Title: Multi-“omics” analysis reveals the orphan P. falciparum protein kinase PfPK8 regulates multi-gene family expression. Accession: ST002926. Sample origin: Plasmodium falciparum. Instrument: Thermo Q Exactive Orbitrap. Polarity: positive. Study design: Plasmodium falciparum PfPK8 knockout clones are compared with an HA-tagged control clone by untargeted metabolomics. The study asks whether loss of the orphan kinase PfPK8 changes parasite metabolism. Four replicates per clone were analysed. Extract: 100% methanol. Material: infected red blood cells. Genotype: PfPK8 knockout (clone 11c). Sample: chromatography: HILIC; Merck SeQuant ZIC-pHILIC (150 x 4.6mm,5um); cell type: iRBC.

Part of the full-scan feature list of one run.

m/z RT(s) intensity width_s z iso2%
835.225 280 6.9e5 12 - -
720.231 280 6.2e5 6 - -
429.374 280 3.0e5 10 - -
248.149 281 8.6e5 8 - -
388.251 281 8.0e5 7 - -
814.623 281 6.8e5 15 - -
694.036 281 6.4e5 16 - -
144.982 281 6.3e5 23 - -
494.359 281 3.5e5 13 - -
195.101 281 1.1e6 10 - -
480.309 281 1.1e6 9 - -
695.442 281 9.3e5 8 - -
171.101 281 7.0e5 5 - -
836.221 281 6.2e5 13 - -
179.106 281 5.8e5 6 - -
476.278 281 5.3e5 8 - -
268.191 281 5.1e5 5 - -
171.149 281 3.0e5 15 - -
478.293 281 2.8e5 8 - -
685.133 283 1.2e6 7 - -
729.792 283 9.8e5 9 - -
508.376 283 9.8e5 14 - -
510.392 283 8.9e5 7 - -
1203.333 283 6.0e5 10 - -
357.282 283 4.6e5 13 - -
690.770 283 1.0e6 4 - -
646.408 283 8.2e5 7 - -
624.215 283 6.5e5 8 - -
482.325 283 6.5e5 12 - -
279.159 283 6.5e5 9 - -
467.332 283 4.3e5 8 - -
614.566 283 3.1e5 4 - -
518.322 283 3.0e5 14 - -
478.327 283 2.9e5 6 - -
392.287 284 8.5e5 16 - -
645.508 286 1.3e6 8 - -
452.313 286 9.1e5 6 - -
175.096 286 8.5e5 6 - -
199.096 286 3.1e5 10 - -
526.373 287 1.3e6 5 2 -
468.343 287 7.6e5 5 - -
217.107 287 6.9e5 12 - -
215.128 287 3.5e5 20 - -
265.644 288 1.2e6 5 - -
469.339 288 1.1e6 5 - -
215.175 288 1.1e6 6 - -
412.304 288 9.9e5 4 - -
627.999 288 9.7e5 8 - -
157.086 288 9.2e5 4 - -
690.504 288 8.9e5 16 - -
638.345 288 8.1e5 5 - -
348.257 288 8.0e5 6 - -
169.086 288 8.0e5 8 - -
648.320 288 7.8e5 5 - -
454.293 288 7.7e5 10 - -
111.044 288 6.6e5 5 - -
520.240 289 1.3e6 5 - -
239.139 289 1.1e6 6 - -
256.639 289 1.1e6 4 - -
442.266 289 1.1e6 5 - -
232.154 289 9.9e5 5 - -
339.251 289 8.8e5 5 - -
234.133 289 7.5e5 7 - -
415.254 289 6.5e5 5 - -
597.433 289 6.2e5 7 - -
218.138 289 4.9e5 10 - -
646.631 289 4.7e5 6 - -
355.223 289 4.6e5 6 - -
396.223 289 4.4e5 5 - -
171.065 289 4.3e5 6 - -
336.179 289 4.2e5 4 - -
204.123 289 3.9e5 8 - -
190.107 289 3.7e5 23 - -
468.307 289 3.3e5 8 - -
90.066 289 3.3e5 32 - -
122.171 289 3.1e5 4 - -
203.091 289 3.1e5 7 - -
299.712 290 1.3e6 7 - -
359.217 290 1.1e6 5 - -
802.629 290 1.1e6 11 - -
331.254 290 9.2e5 7 - -
832.584 290 8.4e5 15 - -
764.531 290 5.8e5 44 - -
759.644 290 5.2e5 15 - -
538.144 290 4.2e5 16 - -
86.178 290 4.0e5 18 - -
87.063 290 3.0e5 35 - -
239.237 290 2.9e5 5 - -
87.511 291 1.3e6 7 - -
741.526 291 1.1e6 36 - -
124.087 291 7.5e5 10 - -
190.269 291 3.7e5 62 - -
143.070 292 6.2e5 7 - -
247.166 293 1.3e6 24 - -
86.066 293 9.1e5 7 - -
800.615 293 8.0e5 18 - -
762.518 293 4.1e5 11 - -
198.076 293 2.9e5 13 - -
171.101 293 2.7e5 9 - -
195.102 294 1.1e6 8 - -
692.522 294 7.7e5 12 - -
760.204 294 7.1e5 12 - -
257.267 294 3.7e5 17 - -
86.178 294 3.5e5 11 - -
104.070 294 3.4e5 43 - -
229.154 294 3.1e5 26 - -
792.560 295 8.4e5 44 - -
909.246 295 6.4e5 8 - -
796.583 296 1.3e6 24 - -
705.584 296 9.6e5 10 - -
632.525 296 9.6e5 6 - -
231.170 296 8.7e5 14 - -
203.139 296 8.6e5 14 - -
708.545 296 8.2e5 9 - -
280.263 296 8.0e5 14 - -
791.560 296 7.8e5 8 - -
177.127 296 3.3e5 10 - -
403.197 296 3.1e5 14 - -
586.540 296 9.5e5 16 - -
151.096 296 2.8e5 7 - -
86.066 297 8.6e5 7 - -
86.952 297 7.8e5 8 - -
658.540 297 7.7e5 14 - -
882.604 297 7.4e5 12 - -
822.601 297 6.5e5 28 - -
308.569 297 6.2e5 5 - -
299.305 297 2.8e5 6 - -
383.331 297 2.2e5 7 - -
462.349 298 1.1e6 10 - -
787.665 298 8.6e5 7 - -
429.374 298 7.7e5 12 - -
89.842 298 4.2e5 23 - -
87.846 298 3.7e5 28 - -
111.044 298 2.8e5 27 - -
614.566 299 1.2e6 41 - -
585.528 299 8.3e5 4 - -
258.181 299 3.8e5 14 - -
832.238 300 7.3e5 7 - -
298.310 300 6.7e5 7 - -
611.184 300 6.3e5 16 - -
101.071 300 2.9e5 25 - -
239.237 300 2.7e5 21 - -
752.559 301 7.4e5 12 - -
587.544 301 5.3e5 11 - -
434.243 301 2.2e5 5 - -
608.524 303 1.3e6 21 - -
1129.314 303 1.1e6 4 - -
838.627 303 9.6e5 4 - -
86.066 303 8.6e5 11 - -
750.592 303 7.8e5 12 - -
722.559 303 7.3e5 9 - -
87.287 303 7.2e5 20 - -
1205.326 303 7.1e5 9 - -
1132.303 303 6.9e5 15 - -
87.847 303 6.0e5 10 - -
633.528 303 5.6e5 7 - -
204.123 303 3.1e5 6 - -
686.186 303 2.7e5 12 - -
756.483 303 2.7e5 15 - -
197.152 303 2.5e5 5 - -
1059.282 303 2.4e5 7 - -
89.954 303 2.1e5 11 - -
598.540 304 6.7e5 6 - -
798.601 304 5.9e5 6 1 -
760.808 304 5.0e5 11 - -
184.067 304 2.7e5 7 - -
611.544 306 1.2e6 36 - -
87.511 306 1.2e6 10 - -
195.122 306 8.1e5 13 - -
834.230 306 6.8e5 8 - -
228.179 306 6.4e5 5 - -
761.734 307 1.2e6 31 - -
760.399 307 1.1e6 12 - -
626.571 307 9.8e5 28 - -
86.952 307 6.0e5 6 - -
907.258 307 5.8e5 10 - -
984.265 307 5.5e5 30 - -
401.342 307 3.0e5 16 - -
584.525 309 1.0e6 22 - -
577.519 309 9.2e5 42 - -
130.050 309 4.5e5 23 - -
146.980 309 2.4e5 6 - -
349.265 309 9.5e5 13 - -
245.149 309 9.2e5 7 - -
171.113 309 8.2e5 33 - -
146.081 309 7.9e5 13 - -
86.178 309 2.8e5 14 - -
214.090 309 2.7e5 21 - -
737.578 310 8.8e5 18 - -
179.107 310 4.5e5 24 - -
89.842 310 4.4e5 14 - -
787.665 311 8.7e5 41 - -
342.309 311 7.9e5 14 - -
166.050 311 5.1e5 24 - -
910.243 311 2.5e5 9 - -
662.570 312 1.1e6 45 1 -
269.161 312 6.1e5 15 - -
624.555 313 6.4e5 4 - -
212.121 314 2.9e5 17 - -
267.268 314 2.3e5 12 - -
